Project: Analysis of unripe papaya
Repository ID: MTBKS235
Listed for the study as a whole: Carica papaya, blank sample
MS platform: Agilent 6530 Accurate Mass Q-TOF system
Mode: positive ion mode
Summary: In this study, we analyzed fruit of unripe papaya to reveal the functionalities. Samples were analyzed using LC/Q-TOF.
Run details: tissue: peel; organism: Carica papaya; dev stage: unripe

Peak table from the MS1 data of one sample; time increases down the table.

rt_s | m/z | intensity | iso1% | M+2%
2138 | 218.210 | 1.7e3 | - | -
2138 | 468.387 | 1.4e3 | - | -
2138 | 230.248 | 1.3e3 | - | -
2138 | 142.096 | 1.1e3 | - | -
2139 | 193.143 | 1.4e3 | - | -
2139 | 335.281 | 1.2e3 | - | -
2140 | 239.128 | 2.3e3 | - | -
2140 | 476.357 | 1.6e3 | - | -
2140 | 336.308 | 1.4e3 | - | -
2140 | 163.075 | 3.1e3 | - | -
2140 | 420.317 | 1.4e3 | - | -
2141 | 308.279 | 1.2e3 | - | -
2142 | 230.246 | 1.3e3 | - | -
2142 | 660.490 | 1.5e3 | - | -
2142 | 420.321 | 1.5e3 | - | -
2142 | 158.081 | 1.4e3 | - | -
2143 | 391.285 | 2.0e3 | - | -
2143 | 748.037 | 1.7e3 | - | -
2144 | 239.131 | 2.7e3 | - | -
2144 | 380.334 | 1.3e3 | - | -
2144 | 218.211 | 1.7e3 | - | -
2145 | 694.141 | 2.0e3 | - | -
2146 | 572.431 | 2.5e3 | - | -
2146 | 314.279 | 2.1e3 | - | -
2146 | 283.278 | 2.0e3 | - | -
2146 | 185.092 | 1.4e3 | - | -
2146 | 433.331 | 1.4e3 | - | -
2146 | 604.406 | 1.1e3 | - | -
2148 | 348.308 | 1.6e3 | - | -
2148 | 314.276 | 2.2e3 | - | -
2148 | 239.234 | 1.6e3 | - | -
2148 | 246.241 | 1.3e3 | - | -
2149 | 424.280 | 1.2e3 | - | -
2150 | 403.236 | 1.2e3 | - | -
2151 | 228.198 | 1.2e3 | - | -
2151 | 468.389 | 1.5e3 | - | -
2152 | 274.273 | 1.8e3 | - | -
2152 | 230.248 | 1.3e3 | - | -
2152 | 427.375 | 2.0e3 | 38 | -
2152 | 424.283 | 1.3e3 | - | -
2153 | 228.194 | 1.8e3 | - | -
2153 | 642.506 | 1.2e3 | - | -
2153 | 403.232 | 1.8e3 | - | -
2153 | 540.531 | 1.7e3 | - | -
2153 | 158.081 | 1.3e3 | - | -
2153 | 114.091 | 1.2e3 | - | -
2155 | 239.129 | 2.5e3 | - | -
2155 | 185.095 | 1.2e3 | - | -
2156 | 336.308 | 1.2e3 | - | -
2156 | 408.314 | 1.7e3 | - | -
2156 | 193.144 | 1.3e3 | - | -
2156 | 924.015 | 2.1e3 | - | -
2157 | 420.319 | 1.4e3 | - | -
2157 | 660.486 | 1.4e3 | - | -
2157 | 424.360 | 1.4e3 | - | -
2158 | 540.531 | 1.6e3 | - | -
2158 | 115.085 | 1.2e3 | - | -
2158 | 185.093 | 1.6e3 | - | -
2159 | 468.387 | 1.2e3 | - | -
2159 | 462.390 | 1.4e3 | - | -
2160 | 352.307 | 2.2e3 | - | -
2160 | 380.334 | 1.4e3 | - | -
2161 | 228.197 | 1.3e3 | - | -
2161 | 158.080 | 1.3e3 | - | -
2161 | 444.396 | 1.2e3 | - | -
2161 | 427.376 | 2.3e3 | - | -
2162 | 476.357 | 2.0e3 | - | -
2162 | 440.357 | 2.8e3 | - | -
2162 | 616.466 | 1.6e3 | - | -
2163 | 391.286 | 1.9e3 | - | -
2163 | 408.309 | 1.5e3 | - | -
2163 | 282.279 | 2.1e3 | - | -
2163 | 228.196 | 1.5e3 | - | -
2163 | 481.308 | 1.2e3 | - | -
2164 | 230.247 | 1.3e3 | - | -
2164 | 308.280 | 1.2e3 | - | -
2164 | 102.078 | 1.2e3 | - | -
2164 | 193.143 | 1.6e3 | - | -
2164 | 424.279 | 1.2e3 | - | -
2165 | 193.145 | 1.3e3 | - | -
2165 | 716.548 | 1.2e3 | - | -
2166 | 420.321 | 1.7e3 | - | -
2166 | 424.359 | 1.5e3 | - | -
2167 | 694.141 | 2.0e3 | - | -
2167 | 616.463 | 1.9e3 | - | -
2167 | 391.283 | 1.7e3 | - | -
2167 | 103.956 | 1.2e3 | - | -
2167 | 468.384 | 1.2e3 | - | -
2168 | 352.306 | 2.1e3 | - | -
2168 | 102.079 | 1.2e3 | - | -
2170 | 468.388 | 1.4e3 | - | -
2170 | 158.963 | 1.2e3 | - | -
2170 | 163.130 | 1.4e3 | - | -
2170 | 141.113 | 1.3e3 | - | -
2170 | 660.489 | 1.2e3 | - | -
2171 | 672.530 | 1.9e3 | - | -
2171 | 642.501 | 1.4e3 | - | -
2172 | 336.310 | 1.3e3 | - | -
2172 | 380.335 | 1.2e3 | - | -
2173 | 454.377 | 1.2e3 | - | -
2173 | 408.308 | 1.5e3 | - | -
2174 | 748.037 | 1.5e3 | - | -
2174 | 512.410 | 1.2e3 | - | -
2174 | 684.202 | 1.1e3 | - | -
2175 | 484.384 | 2.7e3 | - | -
2175 | 246.242 | 1.5e3 | - | -
2175 | 327.252 | 1.9e3 | - | -
2175 | 506.374 | 1.2e3 | - | -
2177 | 228.195 | 1.5e3 | - | -
2178 | 628.497 | 2.2e3 | 43 | -
2178 | 424.356 | 1.6e3 | - | -
2178 | 924.014 | 2.1e3 | - | -
2178 | 158.963 | 1.3e3 | - | -
2179 | 274.274 | 2.1e3 | - | -
2179 | 694.141 | 1.9e3 | 45 | -
2179 | 424.360 | 1.4e3 | - | -
2179 | 261.110 | 1.2e3 | - | -
2180 | 239.131 | 1.6e3 | - | -
2180 | 327.254 | 1.3e3 | - | -
2180 | 489.398 | 2.6e3 | - | -
2181 | 308.280 | 1.2e3 | - | -
2182 | 226.179 | 1.2e3 | - | -
2184 | 408.309 | 1.5e3 | - | -
2184 | 226.177 | 1.4e3 | - | -
2184 | 584.472 | 2.5e3 | - | -
2185 | 114.091 | 1.3e3 | - | -
2185 | 369.425 | 2.5e3 | - | -
2185 | 98.060 | 1.2e3 | - | -
2185 | 391.285 | 1.5e3 | - | -
2186 | 427.376 | 2.2e3 | - | -
2186 | 352.308 | 1.6e3 | - | -
2186 | 748.039 | 1.5e3 | - | -
2186 | 185.092 | 1.3e3 | - | -
2187 | 424.359 | 1.4e3 | - | -
2187 | 468.388 | 1.3e3 | - | -
2187 | 218.211 | 1.9e3 | - | -
2187 | 352.305 | 2.2e3 | - | -
2188 | 226.180 | 1.2e3 | - | -
2189 | 403.232 | 1.5e3 | - | -
2189 | 420.322 | 1.5e3 | - | -
2189 | 380.333 | 1.1e3 | - | -
2190 | 440.357 | 3.0e3 | - | -
2190 | 572.436 | 2.1e3 | - | -
2191 | 924.021 | 1.8e3 | - | -
2191 | 924.011 | 2.2e3 | - | -
2191 | 149.023 | 1.2e3 | - | -
2192 | 193.143 | 1.3e3 | - | -
2192 | 218.212 | 1.3e3 | - | -
2192 | 158.964 | 1.2e3 | - | -
2192 | 218.209 | 1.8e3 | - | -
2193 | 512.416 | 1.5e3 | - | -
2195 | 60.045 | 2.3e3 | - | -
2195 | 424.359 | 1.3e3 | - | -
2195 | 308.278 | 1.3e3 | - | -
2195 | 218.212 | 1.2e3 | - | -
2196 | 572.436 | 2.0e3 | - | -
2196 | 694.141 | 2.0e3 | - | -
2197 | 408.306 | 1.7e3 | - | -
2197 | 540.452 | 1.4e3 | - | -
2198 | 748.038 | 1.5e3 | - | -
2198 | 142.097 | 1.3e3 | - | -
2198 | 391.287 | 1.7e3 | - | -
2198 | 114.091 | 1.2e3 | - | -
2199 | 424.358 | 1.7e3 | - | -
2199 | 408.361 | 1.5e3 | - | -
2199 | 246.243 | 1.3e3 | - | -
2200 | 748.033 | 1.4e3 | - | -
2200 | 158.080 | 1.3e3 | - | -
2200 | 352.305 | 1.9e3 | - | -
2200 | 163.133 | 1.4e3 | - | -
2201 | 486.390 | 2.5e3 | 34 | -
2201 | 924.015 | 2.0e3 | - | -
2201 | 660.491 | 1.4e3 | - | -
2201 | 208.168 | 1.4e3 | - | -
2201 | 424.281 | 1.4e3 | - | -
2201 | 209.152 | 1.2e3 | - | -
2201 | 244.193 | 1.5e3 | - | -
2202 | 291.252 | 1.2e3 | - | -
2202 | 218.210 | 1.6e3 | - | -
2202 | 453.396 | 1.7e3 | - | -
2202 | 227.178 | 1.4e3 | - | -
2202 | 274.273 | 1.9e3 | - | -
2203 | 484.384 | 2.5e3 | 34 | -
2203 | 115.085 | 1.6e3 | - | -
2205 | 468.388 | 1.3e3 | - | -
2205 | 391.334 | 1.4e3 | - | -
2206 | 748.038 | 1.7e3 | - | -
2207 | 391.284 | 1.6e3 | - | -
2207 | 246.241 | 1.2e3 | - | -
2207 | 380.330 | 1.2e3 | - | -
2208 | 924.013 | 2.0e3 | - | -
2208 | 347.314 | 2.0e3 | - | -
2209 | 308.278 | 1.3e3 | - | -
2209 | 115.086 | 1.4e3 | - | -
2211 | 328.319 | 1.4e3 | - | -
2211 | 391.282 | 1.6e3 | - | -
2212 | 924.011 | 1.8e3 | - | -
2212 | 246.242 | 1.3e3 | - | -
2213 | 419.320 | 2.0e3 | - | -
2215 | 473.303 | 2.0e3 | - | -
